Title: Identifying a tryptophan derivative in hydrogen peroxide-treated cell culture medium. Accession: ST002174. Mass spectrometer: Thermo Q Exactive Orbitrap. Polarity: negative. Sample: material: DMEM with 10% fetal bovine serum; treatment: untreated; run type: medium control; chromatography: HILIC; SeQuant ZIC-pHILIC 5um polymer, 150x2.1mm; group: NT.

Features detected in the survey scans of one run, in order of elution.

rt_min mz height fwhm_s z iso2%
24.70 271.9377 4.9e5 16 - -
24.70 610.8249 4.8e5 22 - -
24.70 908.7102 4.6e5 24 - -
24.70 334.9217 4.2e5 33 - -
24.70 420.8649 4.2e5 24 - -
24.70 694.8080 4.0e5 26 - -
24.70 877.7104 3.8e5 14 - -
24.70 588.8429 3.5e5 18 - -
24.70 335.3978 3.4e5 24 - -
24.70 294.8131 3.2e5 8 - -
24.70 758.7554 3.1e5 10 - -
24.70 421.3790 3.1e5 20 2 -
24.70 432.3699 2.8e5 24 - -
24.70 156.9541 2.8e5 20 - -
24.70 749.7624 2.5e5 20 - -
24.70 811.7634 2.3e5 18 - -
24.70 334.7871 2.2e5 12 - -
24.70 736.7992 2.1e5 22 - -
24.70 122.9417 2.1e5 24 - -
24.73 356.9041 3.6e6 33 1 3
24.73 420.8774 1.6e6 24 1 -
24.73 325.9039 1.4e6 25 - -
24.73 367.8949 1.2e6 29 1 -
24.73 546.8509 9.1e5 24 - -
24.73 228.8694 5.9e5 19 - -
24.73 791.7400 5.5e5 20 - -
24.73 560.3165 3.6e5 20 - -
24.73 190.9542 3.3e5 36 - -
24.73 844.7219 3.3e5 18 - -
24.73 400.7238 3.3e5 20 - -
24.73 294.8108 3.2e5 32 - -
24.73 161.9752 3.2e5 20 - -
24.73 315.4015 3.1e5 27 2 -
24.73 683.8169 3.1e5 24 - -
24.73 188.8910 3.0e5 32 - -
24.73 772.2463 2.5e5 16 - -
24.73 334.7838 2.3e5 32 - -
24.77 515.8510 1.1e6 24 1 -
24.77 524.8694 5.5e5 27 - -
24.77 666.2819 3.2e5 22 2 -
24.77 674.7984 2.8e5 26 - -
24.77 168.9607 2.4e5 39 - -
24.77 661.8350 2.2e5 14 - -
24.77 454.3523 2.2e5 24 2 -
24.80 145.9825 1.2e6 15 - -
24.80 250.9395 1.1e6 38 - -
24.80 167.9598 4.7e5 39 - -
24.80 134.9721 4.2e5 36 - -
24.80 672.8257 3.2e5 20 - -
24.80 401.0105 2.4e5 14 - -
24.83 162.9209 6.9e5 12 - -
24.83 102.9887 3.1e5 45 - -
24.83 344.8774 2.5e5 35 - -
24.83 400.7201 2.5e5 32 - -
24.86 96.9872 2.3e6 42 - -
24.93 303.9026 2.2e5 39 2 -
25.10 222.9145 2.4e5 22 - -
25.12 180.9573 3.0e5 24 1 14
25.12 140.9646 2.4e5 16 1 14
25.16 156.9422 4.5e5 27 - -
25.35 172.9571 2.5e5 23 - -
25.46 204.9127 3.5e5 14 1 5
25.64 182.9305 7.3e5 36 - -
25.64 138.9405 6.6e5 34 1 7
25.66 220.8867 1.7e6 26 1 14
25.66 276.8535 4.7e5 20 1 21
25.66 172.9162 3.8e5 37 - -
25.68 320.8435 2.7e5 19 - -
25.70 116.9584 1.7e7 27 1 7
25.70 358.7996 2.2e5 18 - -
25.73 160.9483 8.6e6 27 1 7
25.73 236.8608 7.5e6 19 1 20
25.73 198.9045 5.1e6 20 1 14
25.73 95.9845 3.8e6 24 1 7
25.73 72.9685 2.3e6 24 - -
25.73 154.9145 2.1e6 20 1 14
25.73 336.8175 1.3e6 16 1 27
25.73 298.8614 7.6e5 16 1 19
25.73 436.7739 4.0e5 16 1 37
25.73 374.7735 4.0e5 16 - -
25.73 177.9306 2.6e5 19 - -
25.75 139.9744 5.0e6 23 1 7
25.75 292.8276 9.2e5 16 - -
25.75 156.9386 3.5e5 37 1 -
25.75 398.8181 3.2e5 16 - -
25.75 216.9153 3.2e5 16 - -
25.75 294.8256 2.4e5 16 - -
25.77 260.9055 7.3e5 19 - -
26.19 106.0399 4.3e5 36 - -
26.40 74.9926 3.7e5 85 - -
26.51 75.0076 3.5e5 26 - -
26.86 75.0076 3.5e5 11 - -
27.41 75.0076 3.7e5 25 - -
27.86 75.0076 3.7e5 22 - -
28.20 75.0076 3.8e5 19 - -
28.32 75.0076 3.8e5 29 - -
28.99 75.0076 3.8e5 22 - -
29.29 75.0076 4.0e5 19 - -
